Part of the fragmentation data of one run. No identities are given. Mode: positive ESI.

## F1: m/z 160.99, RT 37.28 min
100.96 <100>,
101.27 <19>,
105.25 <6>,
117.61 <7>,
118.39 <7>,
118.41 <6>,
118.97 <6>,
123.31 <5>,
129.52 <7>,
136.61 <6>,
154.56 <16>

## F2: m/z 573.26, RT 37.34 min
103.10 <1>,
162.86 <2>,
182.97 <2>,
216.91 <2>,
250.86 <1>,
252.85 <1>,
253.10 <2>,
271.12 <5>,
296.85 <1>,
325.13 <3>,
343.14 <34>,
344.14 <8>,
345.14 <2>,
501.23 <13>,
502.23 <3>,
573.25 <100>,
573.42 <2>,
573.54 <1>

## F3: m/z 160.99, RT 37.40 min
100.95 <100>,
101.96 <20>,
102.95 <13>,
108.42 <6>,
114.66 <6>,
115.54 <6>,
118.80 <5>,
126.97 <23>,
134.30 <5>,
147.53 <6>,
157.78 <5>

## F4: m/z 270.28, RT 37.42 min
100.94 <54>,
102.10 <64>,
102.96 <59>,
103.09 <64>,
104.01 <91>,
108.96 <71>,
109.96 <100>,
113.00 <63>,
113.97 <47>,
116.94 <39>,
117.07 <43>,
117.97 <60>,
124.07 <52>,
135.06 <80>,
140.91 <62>,
153.07 <49>,
183.12 <56>,
213.24 <46>

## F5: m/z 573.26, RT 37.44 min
116.88 <1>,
162.86 <1>,
199.05 <1>,
216.92 <2>,
253.10 <1>,
271.12 <1>,
289.12 <1>,
325.13 <4>,
343.14 <27>,
344.13 <3>,
345.78 <1>,
389.75 <1>,
485.20 <3>,
501.23 <15>,
502.24 <4>,
573.25 <100>,
573.41 <2>,
573.54 <2>

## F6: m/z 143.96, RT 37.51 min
100.87 <14>,
100.95 <32>,
102.94 <100>,
115.97 <86>,
129.96 <11>,
131.06 <86>

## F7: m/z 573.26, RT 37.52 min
141.08 <2>,
158.02 <1>,
170.94 <1>,
185.04 <1>,
253.11 <3>,
270.86 <2>,
271.11 <4>,
289.12 <2>,
328.78 <1>,
343.14 <32>,
344.14 <9>,
345.14 <2>,
379.84 <1>,
485.19 <3>,
501.23 <17>,
502.24 <4>,
573.25 <100>,
573.54 <2>

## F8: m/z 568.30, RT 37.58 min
100.05 <100>,
101.05 <24>,
143.32 <21>,
143.46 <8>,
160.87 <6>,
170.99 <8>,
192.94 <7>,
215.13 <7>,
232.89 <6>,
243.47 <8>,
259.10 <7>,
270.28 <11>,
273.07 <7>,
285.95 <8>,
302.82 <8>,
311.30 <9>,
356.86 <9>,
380.31 <6>

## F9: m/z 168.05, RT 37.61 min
104.01 <32>,
105.78 <15>,
107.30 <13>,
113.78 <12>,
114.58 <13>,
122.94 <100>,
123.96 <28>,
125.72 <17>,
131.40 <12>,
133.59 <16>,
135.09 <18>,
135.96 <12>,
149.60 <13>,
160.08 <12>,
163.21 <13>

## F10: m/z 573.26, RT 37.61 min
100.96 <2>,
118.87 <2>,
165.01 <2>,
168.92 <3>,
220.83 <2>,
233.09 <2>,
253.10 <2>,
271.12 <7>,
325.13 <2>,
343.14 <30>,
344.14 <2>,
390.83 <2>,
392.79 <2>,
446.73 <2>,
485.20 <3>,
501.23 <15>,
502.22 <3>,
573.25 <100>

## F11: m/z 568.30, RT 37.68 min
100.05 <100>,
100.96 <7>,
101.05 <14>,
102.10 <6>,
143.08 <13>,
216.91 <6>,
225.07 <5>,
270.28 <11>,
271.92 <6>,
311.29 <8>,
320.86 <7>,
321.84 <8>,
325.12 <7>,
326.92 <9>,
364.79 <6>,
394.89 <5>,
465.76 <6>,
473.83 <8>

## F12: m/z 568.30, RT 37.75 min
100.05 <100>,
110.06 <6>,
111.05 <17>,
167.08 <7>,
184.09 <5>,
187.11 <5>,
192.12 <6>,
240.85 <7>,
243.89 <7>,
280.90 <7>,
316.83 <8>,
320.80 <8>,
350.89 <7>,
359.80 <19>,
376.86 <12>,
379.31 <7>,
440.78 <6>,
568.38 <10>

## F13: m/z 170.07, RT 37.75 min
100.96 <40>,
109.99 <14>,
115.06 <78>,
116.05 <8>,
116.91 <9>,
119.76 <13>,
124.96 <29>,
128.96 <27>,
131.06 <100>,
135.62 <9>,
138.91 <47>,
139.19 <12>,
154.23 <9>

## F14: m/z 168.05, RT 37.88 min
100.95 <13>,
101.25 <5>,
102.96 <18>,
103.08 <3>,
104.95 <27>,
117.07 <6>,
122.97 <13>,
124.96 <8>,
127.05 <11>,
139.82 <4>,
148.36 <4>,
148.82 <100>,
148.96 <30>,
149.01 <5>,
149.06 <11>,
149.35 <4>,
150.37 <5>,
154.82 <4>

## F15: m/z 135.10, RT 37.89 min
103.01 <24>,
104.95 <100>,
107.42 <4>,
108.30 <15>,
117.59 <5>,
121.23 <12>,
131.96 <27>,
131.99 <9>

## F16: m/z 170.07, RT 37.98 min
100.95 <78>,
102.91 <11>,
102.95 <100>,
104.95 <21>,
114.97 <31>,
116.97 <18>,
117.80 <22>,
122.94 <28>,
129.07 <96>,
138.37 <11>,
138.41 <12>,
139.91 <11>,
139.94 <11>,
140.77 <66>,
145.44 <12>,
146.56 <14>,
165.12 <11>,
165.88 <21>

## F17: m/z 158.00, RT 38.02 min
100.44 <8>,
102.94 <100>,
103.19 <15>,
104.04 <8>,
106.34 <9>,
107.54 <8>,
112.91 <62>,
114.01 <8>,
120.95 <28>,
123.34 <8>,
129.88 <9>

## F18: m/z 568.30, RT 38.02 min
100.05 <100>,
111.04 <26>,
116.88 <17>,
117.96 <19>,
140.04 <15>,
141.02 <18>,
218.90 <13>,
321.54 <12>,
342.83 <12>,
350.90 <14>,
373.77 <12>,
377.83 <24>,
410.35 <12>,
410.80 <13>,
417.72 <26>,
424.79 <17>,
439.79 <12>,
447.84 <16>

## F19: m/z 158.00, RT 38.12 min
100.05 <7>,
101.02 <46>,
102.95 <52>,
103.96 <20>,
104.95 <100>,
108.12 <7>,
117.92 <65>,
133.03 <45>,
135.11 <7>,
139.83 <8>,
151.01 <8>,
155.75 <9>

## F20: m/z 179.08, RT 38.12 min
100.96 <18>,
101.02 <51>,
102.02 <4>,
102.95 <9>,
103.01 <100>,
103.95 <4>,
105.03 <4>,
120.94 <5>,
123.02 <8>,
123.04 <7>,
123.95 <4>,
128.54 <4>,
129.98 <7>,
134.90 <9>,
136.03 <4>,
138.90 <3>,
149.96 <7>

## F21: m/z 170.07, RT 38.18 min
100.95 <22>,
102.95 <100>,
106.01 <77>,
108.24 <17>,
114.42 <14>,
115.39 <13>,
115.55 <16>,
116.21 <11>,
122.20 <13>,
124.96 <75>,
132.89 <16>,
155.67 <11>,
157.72 <10>,
167.19 <14>,
167.88 <25>

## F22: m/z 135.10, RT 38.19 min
100.84 <8>,
104.95 <52>,
105.07 <100>,
113.14 <9>,
121.74 <9>,
127.45 <8>

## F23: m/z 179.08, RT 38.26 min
100.96 <7>,
101.02 <66>,
102.01 <13>,
102.08 <4>,
102.20 <4>,
103.01 <100>,
106.01 <3>,
119.05 <11>,
120.97 <3>,
136.91 <4>

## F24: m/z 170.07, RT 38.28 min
100.96 <54>,
101.43 <19>,
102.42 <10>,
102.95 <71>,
106.00 <26>,
106.69 <17>,
107.79 <11>,
112.19 <15>,
128.96 <30>,
132.93 <12>,
134.90 <27>,
144.28 <12>,
145.41 <12>,
147.88 <11>,
152.19 <14>,
156.08 <100>

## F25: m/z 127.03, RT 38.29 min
102.96 <84>,
109.95 <56>,
113.32 <8>,
121.01 <8>,
122.96 <100>

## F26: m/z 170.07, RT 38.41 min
102.94 <18>,
104.33 <10>,
106.04 <100>,
122.46 <9>,
123.57 <9>,
126.05 <35>,
130.54 <9>,
138.33 <16>,
150.93 <16>,
155.54 <9>,
160.91 <80>

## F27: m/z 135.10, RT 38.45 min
104.05 <100>,
104.95 <18>,
110.21 <10>,
115.89 <11>,
119.44 <10>,
120.08 <80>,
121.56 <10>,
121.98 <10>,
122.73 <10>,
133.47 <10>,
135.25 <11>

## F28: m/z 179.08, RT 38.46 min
101.02 <80>,
101.64 <4>,
102.31 <4>,
102.96 <12>,
103.01 <100>,
103.16 <5>,
104.02 <9>,
104.95 <4>,
106.00 <7>,
106.97 <13>,
117.03 <19>,
122.93 <5>,
123.02 <8>,
123.94 <6>,
128.96 <6>,
130.31 <3>,
160.92 <10>

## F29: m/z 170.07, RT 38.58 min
102.96 <78>,
115.63 <10>,
125.90 <10>,
128.06 <100>,
129.90 <10>,
130.09 <11>,
134.25 <10>,
134.90 <47>,
136.27 <38>,
148.02 <9>,
154.95 <32>,
162.53 <14>,
164.08 <12>

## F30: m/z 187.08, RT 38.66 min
100.96 <100>,
101.96 <12>,
102.95 <22>,
103.96 <10>,
104.95 <6>,
125.95 <4>,
128.96 <4>,
130.96 <17>,
132.91 <4>,
154.91 <5>,
154.93 <4>,
162.92 <6>

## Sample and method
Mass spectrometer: 6530 QTOF/MS
Run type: blank
Project: sildenafil citrate in vitro metabolism data at human, rat, mouse, monkey, dog microsome
Repository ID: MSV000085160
